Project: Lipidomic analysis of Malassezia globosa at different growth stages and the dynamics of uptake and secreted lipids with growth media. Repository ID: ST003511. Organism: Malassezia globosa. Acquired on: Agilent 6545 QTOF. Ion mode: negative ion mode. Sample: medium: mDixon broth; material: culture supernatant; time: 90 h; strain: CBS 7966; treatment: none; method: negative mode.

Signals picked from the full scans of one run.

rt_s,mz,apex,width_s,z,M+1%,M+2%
1778,202.020,1.2e3,7,-,-,-
1779,255.234,9.5e2,3,-,-,-
1779,264.966,9.0e2,3,-,-,-
1779,205.014,1.7e3,10,-,-,-
1780,203.016,1.2e3,3,-,-,-
1781,219.030,9.3e2,4,-,-,-
1782,146.963,1.1e3,4,-,-,-
1783,152.019,1.4e3,3,-,-,-
1784,220.027,1.3e3,5,-,-,-
1786,182.921,9.6e2,6,-,-,-
1788,207.010,1.1e3,3,-,-,-
1790,127.897,9.3e2,6,-,-,-
1791,151.021,1.2e3,4,-,-,-
1791,134.037,1.0e3,1,-,-,-
1791,182.988,1.4e3,6,-,-,-
1791,255.234,1.1e3,2,-,-,-
1793,205.013,1.9e3,6,-,-,-
1793,134.877,9.6e2,12,-,-,-
1796,202.019,1.2e3,1,-,-,-
1797,203.019,1.1e3,3,-,-,-
1797,109.008,9.9e2,5,-,-,-
1798,138.860,1.1e3,4,-,-,-
1800,174.828,1.0e3,2,-,-,-
1801,114.936,1.2e3,3,-,-,-
1803,204.017,1.2e3,8,-,-,-
1806,160.008,1.2e3,3,-,-,-
1806,174.956,1.2e3,3,-,-,-
1806,154.015,9.9e2,2,-,-,-
1809,203.016,1.2e3,9,-,-,-
1810,140.025,9.7e2,3,-,-,-
1811,221.801,1.1e3,3,-,-,-
1812,116.026,1.2e3,3,-,-,-
1812,130.017,1.5e3,13,-,-,-
1812,220.027,1.3e3,3,-,-,-
1812,132.879,1.0e3,13,-,-,-
1813,180.924,1.3e3,2,-,-,-
1813,174.828,1.2e3,4,-,-,-
1814,203.018,1.1e3,4,-,-,-
1823,107.025,1.7e3,1,-,-,-
1824,119.025,1.3e3,3,-,-,-
1825,325.186,1.8e3,29,-,-,-
1826,116.026,1.5e3,6,-,-,-
1828,109.041,1.5e3,14,-,-,-
1828,138.860,1.0e3,3,-,-,-
1828,311.297,1.0e3,3,-,-,-
1828,152.019,1.3e3,5,-,-,-
1829,176.020,1.1e3,7,-,-,-
1830,157.872,1.5e3,3,-,-,-
1830,121.041,9.1e2,10,-,-,-
1830,223.020,9.2e2,6,-,-,-
1832,203.017,1.0e3,11,-,-,-
1832,146.964,9.4e2,12,-,-,-
1834,983.993,1.2e3,3,-,-,-
1834,204.017,1.2e3,10,-,-,-
1834,109.009,1.0e3,2,-,-,-
1835,165.906,9.3e2,2,-,-,-
1836,153.015,1.8e3,2,-,-,-
1838,203.018,9.3e2,5,-,-,-
1840,106.041,9.4e2,2,-,-,-
1840,339.201,1.2e3,18,-,-,-
1840,105.018,9.2e2,4,-,-,-
1841,223.020,9.4e2,5,-,-,-
1843,182.989,1.6e3,2,-,-,-
1845,121.041,1.1e3,2,-,-,-
1847,203.017,1.2e3,7,-,-,-
1848,222.023,1.1e3,5,-,-,-
1850,174.025,1.1e3,3,-,-,-
1851,249.021,1.2e3,4,-,-,-
1852,134.877,9.1e2,3,-,-,-
1855,204.017,2.0e3,3,-,-,-
